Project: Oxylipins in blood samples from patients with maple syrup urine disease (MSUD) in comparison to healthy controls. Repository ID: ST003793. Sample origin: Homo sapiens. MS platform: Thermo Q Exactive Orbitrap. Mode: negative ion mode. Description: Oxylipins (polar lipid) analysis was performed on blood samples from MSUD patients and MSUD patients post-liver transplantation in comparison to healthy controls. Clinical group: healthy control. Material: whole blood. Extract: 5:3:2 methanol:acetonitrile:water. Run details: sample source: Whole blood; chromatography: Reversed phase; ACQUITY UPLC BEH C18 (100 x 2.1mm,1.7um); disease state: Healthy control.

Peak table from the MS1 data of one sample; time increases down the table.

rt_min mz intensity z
0.88 108.901 4.2e5 -
0.88 124.006 4.0e5 -
0.88 170.901 3.0e5 -
0.88 132.945 3.0e5 -
0.88 110.898 2.8e5 -
0.88 348.998 2.7e5 -
0.88 135.029 2.5e5 -
0.88 445.018 2.4e5 -
0.88 404.999 2.4e5 -
0.88 275.018 2.0e5 -
0.88 671.084 1.9e5 -
0.88 692.043 1.7e5 -
0.88 411.044 1.7e5 -
0.88 206.996 1.3e5 -
0.88 171.005 1.3e5 -
0.88 167.833 1.3e5 -
0.88 198.040 1.3e5 -
0.88 275.054 1.3e5 -
0.88 420.973 1.2e5 -
0.88 277.033 1.2e5 -
0.88 566.052 1.1e5 -
0.88 208.953 1.0e5 -
0.88 655.110 9.9e4 -
0.88 639.131 9.1e4 -
0.89 335.048 3.6e5 -
0.89 369.983 2.7e5 -
0.89 229.012 2.2e5 -
0.89 176.022 1.5e5 -
0.89 479.930 1.3e5 -
0.89 437.931 1.1e5 -
0.89 138.030 3.6e5 -
0.89 558.065 3.5e5 -
0.89 187.062 3.4e5 -
0.89 172.027 2.8e5 -
0.89 196.072 2.2e5 -
0.89 156.924 2.1e5 -
0.89 182.056 1.9e5 -
0.89 385.957 1.8e5 -
0.89 190.038 1.5e5 -
0.89 137.054 1.3e5 -
0.89 330.043 1.3e5 -
0.89 406.962 1.2e5 -
0.89 220.084 1.1e5 -
0.89 606.075 1.1e5 -
0.89 172.898 1.1e5 -
0.89 636.086 1.0e5 -
0.89 188.865 9.8e4 -
0.89 324.890 9.5e4 -
0.89 186.044 9.0e4 -
0.89 131.081 7.8e4 -
0.90 417.928 2.4e5 -
0.90 162.841 2.3e5 -
0.90 164.839 1.8e5 -
0.90 195.088 1.5e5 -
0.90 153.029 1.4e5 -
0.90 403.950 1.2e5 -
0.90 118.930 1.2e5 -
0.90 204.077 1.2e5 -
0.90 232.893 1.2e5 -
0.90 232.902 1.1e5 -
0.90 232.883 1.0e5 -
0.90 206.967 8.4e4 -
0.91 168.029 2.4e5 -
0.91 158.924 1.5e5 -
0.91 497.045 1.1e5 -
0.91 360.971 4.7e5 -
0.91 389.051 4.0e5 -
0.91 154.918 3.9e5 -
0.91 194.045 3.8e5 -
0.91 199.804 3.3e5 -
0.91 376.945 3.0e5 -
0.91 216.919 2.7e5 -
0.91 195.113 2.6e5 -
0.91 225.061 2.4e5 -
0.91 329.030 2.1e5 -
0.91 216.928 2.0e5 -
0.91 445.006 1.9e5 -
0.91 194.936 1.9e5 -
0.91 228.089 1.9e5 -
0.91 232.084 1.7e5 -
0.91 170.892 1.6e5 -
0.91 135.019 1.5e5 -
0.91 379.972 1.5e5 -
0.91 231.088 1.4e5 -
0.91 218.068 1.4e5 -
0.91 144.869 1.3e5 -
0.91 428.027 1.3e5 -
0.91 180.040 1.3e5 -
0.91 146.866 1.2e5 -
0.91 223.083 1.1e5 -
0.91 594.877 1.0e5 -
0.91 104.024 9.9e4 -
0.92 119.024 4.7e5 -
0.92 160.051 4.6e5 -
0.92 171.067 4.5e5 -
0.92 177.077 4.2e5 -
0.92 157.051 4.1e5 -
0.92 135.055 3.6e5 -
0.92 123.019 3.5e5 -
0.92 193.072 3.4e5 -
0.92 116.024 3.3e5 -
0.92 146.035 3.3e5 -
0.92 126.030 3.2e5 -
0.92 205.072 2.9e5 -
0.92 150.030 2.9e5 -
0.92 112.039 2.9e5 -
0.92 174.066 2.8e5 -
0.92 144.056 2.7e5 -
0.92 129.029 2.6e5 -
0.92 308.978 2.5e5 -
0.92 201.077 2.4e5 -
0.92 149.035 2.4e5 -
0.92 176.046 2.1e5 -
0.92 173.046 2.1e5 -
0.92 137.046 2.1e5 -
0.92 190.073 1.9e5 -
0.92 172.062 1.8e5 -
0.92 463.955 1.7e5 -
0.92 167.056 1.7e5 -
0.92 217.073 1.7e5 -
0.92 194.056 1.7e5 -
0.92 190.061 1.5e5 -
0.92 156.056 1.4e5 -
0.92 156.915 1.3e5 -
0.92 196.894 1.3e5 -
0.92 246.100 1.2e5 -
0.92 172.051 1.2e5 -
0.92 126.018 1.1e5 -
0.92 156.040 1.1e5 -
0.92 221.068 1.0e5 -
0.92 158.071 1.0e5 -
0.92 362.929 9.4e4 -
0.92 229.084 8.2e4 -
0.92 133.039 4.7e5 -
0.92 176.935 3.8e5 -
0.92 114.018 3.7e5 -
0.92 161.046 3.3e5 -
0.92 191.056 3.1e5 -
0.92 202.073 2.8e5 -
0.92 165.077 2.6e5 -
0.92 102.955 1.8e5 -
0.92 154.897 1.7e5 -
0.92 162.030 1.5e5 -
0.92 162.019 1.3e5 -
0.92 199.062 1.2e5 -
0.92 123.038 1.2e5 -
0.92 135.044 1.2e5 -
0.92 588.076 1.1e5 -
0.92 235.083 1.1e5 -
0.93 281.106 4.2e5 -
0.93 363.120 4.1e5 -
0.93 343.107 1.6e5 -
0.93 150.946 9.4e4 -
0.94 216.089 2.3e5 -
0.94 134.071 2.2e5 -
0.94 283.104 1.4e5 -
0.94 183.048 8.7e4 -
0.94 222.033 8.4e4 -
0.94 427.026 4.4e5 -
0.94 291.135 3.6e5 -
0.94 128.958 2.7e5 -
0.94 110.043 2.2e5 -
0.94 198.078 1.4e5 -
0.94 204.089 1.2e5 -
0.94 604.070 1.1e5 -
0.94 240.004 1.0e5 -
0.94 742.069 9.1e4 -
0.94 104.952 8.8e4 -
0.94 214.083 7.8e4 -
0.94 122.984 7.0e4 -
0.95 210.088 2.1e5 -
0.95 207.088 2.0e5 -
0.95 187.072 1.6e5 -
0.95 163.050 1.3e5 -
0.95 411.031 1.2e5 -
0.95 353.840 8.9e4 -
0.95 200.094 8.6e4 -
0.96 131.060 9.8e4 -
0.96 230.069 9.5e4 -
0.96 123.066 8.5e4 -
0.96 249.099 8.0e4 -
0.96 140.034 8.0e4 -
0.96 164.956 3.8e5 -
0.96 235.120 1.9e5 -
0.96 151.070 1.5e5 -
0.96 154.050 1.2e5 -
0.96 274.131 9.9e4 -
0.96 260.115 9.8e4 -
0.96 212.060 9.8e4 -
0.97 124.039 3.1e5 -
0.97 136.963 1.5e5 -
0.97 171.077 2.4e5 -
0.97 216.909 2.4e5 -
0.97 154.897 1.7e5 -
0.97 174.077 1.3e5 -
0.97 135.066 1.3e5 -
0.97 148.963 1.2e5 -
0.97 108.055 1.1e5 -
0.97 228.099 1.1e5 -
0.97 223.120 9.3e4 -
0.98 369.022 3.4e5 -
0.98 188.082 2.2e5 -
0.98 362.920 2.1e5 -
0.98 156.066 2.1e5 -
0.98 148.949 2.0e5 -
0.98 194.927 1.7e5 -
0.98 318.512 1.7e5 -
0.98 152.001 1.3e5 -
0.98 136.039 1.0e5 -
0.98 429.011 1.0e5 -
0.98 188.856 9.6e4 -
0.98 688.997 9.5e4 -
0.98 211.001 9.0e4 -
0.98 238.120 8.0e4 -
0.98 588.075 7.5e4 -
0.98 175.072 1.7e5 -
0.98 390.988 1.6e5 -
0.99 243.171 1.8e5 -
0.99 161.071 1.2e5 -
0.99 191.082 9.9e4 -
0.99 210.124 9.3e4 -
0.99 506.992 8.6e4 -
0.99 103.013 8.3e4 -
0.99 254.115 8.2e4 -
1.00 579.027 1.3e5 -
1.01 609.955 2.9e5 -
1.01 448.004 2.2e5 -
1.01 442.017 1.7e5 -
1.01 384.912 1.5e5 -
1.01 368.986 6.8e4 -
1.01 173.056 6.7e4 -
1.01 123.031 4.4e5 -
1.01 240.004 1.4e5 -
1.01 441.962 1.1e5 -
1.01 131.045 9.6e4 -
1.02 250.033 2.4e5 -
1.03 226.119 7.6e4 -
1.03 223.108 6.8e4 -
1.03 111.044 6.6e4 -
1.03 241.119 2.9e5 -
1.03 201.088 2.3e5 -
1.03 152.071 1.4e5 -
1.03 213.124 1.1e5 -
1.03 168.066 8.9e4 -
1.03 139.061 8.3e4 -
1.03 242.104 8.2e4 -
1.03 250.120 8.2e4 -
1.03 254.115 7.6e4 -
1.03 122.060 7.6e4 -
1.03 159.076 7.5e4 -
1.03 260.115 7.5e4 -
1.04 137.071 4.6e5 -
1.04 158.081 2.2e5 -
1.04 384.901 2.0e5 -
1.04 463.943 1.2e5 -
1.04 294.146 9.3e4 -
1.04 556.187 8.4e4 -
1.05 180.921 8.4e4 -
1.07 631.937 1.2e5 -
1.07 413.146 7.9e4 -
1.07 141.054 6.7e4 -
1.07 172.039 2.8e5 -
1.07 226.927 1.6e5 -
1.07 154.974 1.2e5 -
1.07 473.953 1.2e5 -
1.07 109.028 1.1e5 -
1.07 185.042 9.7e4 -
1.07 167.056 9.4e4 -
1.07 194.056 8.3e4 -
1.07 171.027 8.2e4 -
1.08 204.981 1.8e5 -
1.08 156.056 9.1e4 -
1.08 275.152 8.7e4 -
1.08 243.125 8.6e4 -
1.08 359.990 8.0e4 -
1.08 228.089 7.9e4 -
1.08 400.876 7.6e4 -
1.08 384.143 6.8e4 -
1.08 190.981 1.1e5 -
1.08 244.120 1.1e5 -
1.08 189.854 9.6e4 -
1.08 168.066 9.1e4 -
1.09 173.994 1.1e5 -
1.09 142.040 9.8e4 -
1.09 158.071 8.3e4 -
1.09 150.055 7.3e4 -
1.09 137.054 7.2e4 -
1.09 604.071 6.9e4 -
1.09 127.039 1.5e5 -
1.09 277.156 1.1e5 -
1.09 319.994 1.1e5 -
1.09 287.938 1.1e5 -
1.09 259.120 1.1e5 -
1.09 107.037 9.9e4 -
1.09 200.093 9.6e4 -
1.09 122.071 9.1e4 -
1.09 188.092 7.0e4 -
1.10 203.001 4.2e5 -
1.10 558.900 3.9e5 -
1.10 426.190 3.0e5 -
1.10 345.110 1.1e5 -
1.10 443.920 8.1e4 -
1.10 742.069 7.9e4 -
1.10 174.986 7.5e4 -
1.11 411.983 3.2e5 -
1.11 460.176 1.1e5 -
1.11 301.949 2.8e5 -
1.11 248.909 9.1e4 -
1.12 344.183 2.5e5 -
1.12 213.998 8.8e4 -
1.12 156.915 6.9e4 -
1.12 171.027 7.4e4 -
1.12 530.912 6.8e4 -
1.12 153.946 6.7e4 -
1.13 126.935 2.8e5 -
1.13 158.118 1.3e5 -
1.13 199.097 7.9e4 -
1.13 303.003 7.9e4 -
1.13 313.053 7.3e4 -
1.13 180.113 7.3e4 -
1.13 163.050 6.8e4 -
1.13 128.016 2.1e5 -
1.13 215.093 1.7e5 -
1.13 136.931 1.1e5 -
1.13 121.059 9.0e4 -
1.13 103.014 6.8e4 -
1.13 116.938 6.1e4 -
1.14 167.056 9.0e4 -
1.14 153.029 6.9e4 -
1.14 576.911 4.0e5 1
1.14 264.940 1.5e5 -
1.14 213.005 1.5e5 -
1.14 139.039 8.4e4 -
1.15 411.926 1.7e5 -
1.15 187.013 1.2e5 -
1.15 133.059 7.7e4 -
1.16 547.957 1.4e5 -
1.16 173.117 7.6e4 -
1.16 207.125 6.4e4 -
1.16 246.941 4.0e5 -
1.16 353.995 2.7e5 -
1.16 308.916 2.3e5 -
1.16 164.934 1.9e5 -
1.16 259.014 1.6e5 -
1.16 243.036 8.5e4 -
1.16 264.933 6.4e4 -
1.17 197.042 2.7e5 -
1.17 127.014 1.9e5 -
1.17 218.996 1.0e5 -
1.17 249.005 7.7e4 -
1.17 231.089 7.5e4 -
1.17 104.952 6.5e4 -
1.18 291.408 1.1e5 -
1.18 126.066 6.3e4 -
1.19 381.107 8.3e4 -
1.19 140.058 8.1e4 -
1.20 134.060 4.6e5 -
1.20 348.905 3.9e5 -
1.20 246.038 3.0e5 -
1.20 236.009 1.1e5 -
1.20 308.009 9.5e4 -
1.20 406.882 7.8e4 -
1.20 263.115 6.3e4 -
1.20 170.056 6.3e4 -
1.21 353.840 8.6e4 -
1.21 155.902 7.3e4 -
1.21 594.877 7.1e4 -
1.21 420.181 6.6e4 -
1.21 208.983 6.2e4 -
1.23 303.003 8.3e4 -
1.23 559.904 7.6e4 -
1.23 138.018 6.9e4 -
1.23 232.922 5.6e4 -
1.25 204.966 7.1e4 -
1.25 210.077 7.0e4 -
1.25 103.013 6.9e4 -
1.25 122.984 7.5e4 -
1.25 264.933 5.6e4 -
1.25 162.077 5.5e4 -
1.25 194.936 5.4e4 -
1.25 594.877 5.3e4 -
1.26 556.245 1.8e5 -
1.26 189.088 6.6e4 -
1.26 135.029 5.8e4 -
1.27 156.915 6.6e4 -
1.28 368.148 1.1e5 -
1.28 208.953 6.9e4 -
1.28 199.892 5.7e4 -
1.28 129.018 5.7e4 -
1.29 186.113 9.9e4 -
1.29 207.113 8.4e4 -
1.29 115.014 5.2e4 -
1.29 133.051 1.4e5 -
1.29 135.044 6.0e4 -
1.30 201.113 9.8e4 -
1.30 530.912 7.2e4 -
1.30 354.909 7.1e4 -
1.30 237.124 6.6e4 -
1.31 255.135 2.7e5 -
1.31 202.108 1.5e5 -
